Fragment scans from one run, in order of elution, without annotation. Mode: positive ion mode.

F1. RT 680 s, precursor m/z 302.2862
(90.0848,30)  (103.0882,137)  (104.0976,342)  (131.1101,236)  (132.0986,1000)  (150.0954,76)  (158.1352,145)  (159.1839,29)  (173.1494,98)  (176.1619,131)  (183.1695,148)  (201.1589,731)  (202.1889,347)  (214.2354,36)  (219.2437,32)  (220.2120,39)  (246.2774,130)  (258.3004,36)

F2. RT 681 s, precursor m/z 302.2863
(103.1108,152)  (104.1175,349)  (131.0992,259)  (132.0854,1000)  (150.1127,93)  (158.1590,177)  (159.0934,45)  (173.1772,116)  (176.1208,104)  (183.1473,212)  (201.1334,974)  (202.1378,448)  (214.1857,65)  (220.2070,47)  (228.2359,92)  (246.2915,176)  (258.2109,41)  (284.3378,190)

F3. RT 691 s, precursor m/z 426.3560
(135.1349,76)  (149.1628,87)  (157.0981,149)  (163.1566,77)  (167.1455,77)  (177.2046,91)  (181.1710,76)  (227.1339,96)  (241.2032,157)  (247.3084,357)  (255.2334,252)  (265.3322,526)  (269.2534,282)  (283.3046,368)  (297.3170,341)  (311.3379,295)  (325.3780,90)  (367.3817,1000)

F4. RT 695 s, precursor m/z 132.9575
(89.0073,1000)  (90.0843,25)  (101.0410,873)  (103.0630,16)  (105.0957,222)  (115.1509,11)  (119.0823,25)

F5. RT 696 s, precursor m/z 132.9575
(87.0455,97)  (88.9967,981)  (89.9984,30)  (91.1210,46)  (101.0354,1000)  (102.0538,11)  (103.1312,17)  (105.0674,263)  (118.9865,32)

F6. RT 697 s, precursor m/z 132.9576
(86.1071,30)  (87.0353,63)  (88.0672,54)  (88.9989,905)  (90.0855,30)  (100.9920,1000)  (103.0376,15)  (105.0853,224)  (119.0707,25)

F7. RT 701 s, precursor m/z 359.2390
(167.1516,65)  (185.0751,430)  (244.2109,68)  (247.2187,68)  (269.2975,78)  (285.2451,82)  (299.1048,1000)  (303.3520,226)  (313.2842,216)  (314.2603,183)  (315.2564,200)  (317.2377,63)  (323.3056,76)  (327.3185,505)  (329.0793,75)  (331.3310,91)  (341.3687,996)  (345.2110,85)

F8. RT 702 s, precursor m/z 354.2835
(103.1151,1000)  (119.1285,15)  (163.0848,13)  (175.0844,868)  (337.3160,203)

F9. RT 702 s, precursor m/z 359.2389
(167.1707,137)  (185.0889,348)  (193.2441,62)  (199.2276,52)  (211.1000,58)  (299.1037,1000)  (300.1828,73)  (301.1344,117)  (303.2515,179)  (313.0967,175)  (314.0937,93)  (315.1982,219)  (317.2223,63)  (327.3257,478)  (331.3533,73)  (341.3100,702)  (342.2386,89)  (345.1796,71)

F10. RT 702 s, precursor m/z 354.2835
(103.1401,1000)  (175.1122,840)  (309.2581,11)  (336.6850,61)  (337.3625,217)

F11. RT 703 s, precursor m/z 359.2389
(167.1833,127)  (185.2357,416)  (247.2371,64)  (285.2406,134)  (299.0959,1000)  (301.3620,72)  (309.2691,62)  (313.3778,392)  (314.3665,183)  (315.2311,144)  (324.3422,54)  (326.3273,79)  (329.2791,66)  (330.3978,77)  (341.3499,902)  (342.2722,108)  (344.3674,70)  (350.9156,59)

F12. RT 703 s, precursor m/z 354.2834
(103.1215,1000)  (119.0935,11)  (175.1461,842)  (322.2176,18)  (337.3356,204)

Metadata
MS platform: LTQ Orbitrap Velos (Thermo Scientific)
Study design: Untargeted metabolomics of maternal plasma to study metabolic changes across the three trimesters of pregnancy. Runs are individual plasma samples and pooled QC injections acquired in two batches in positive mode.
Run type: pooled QC
Data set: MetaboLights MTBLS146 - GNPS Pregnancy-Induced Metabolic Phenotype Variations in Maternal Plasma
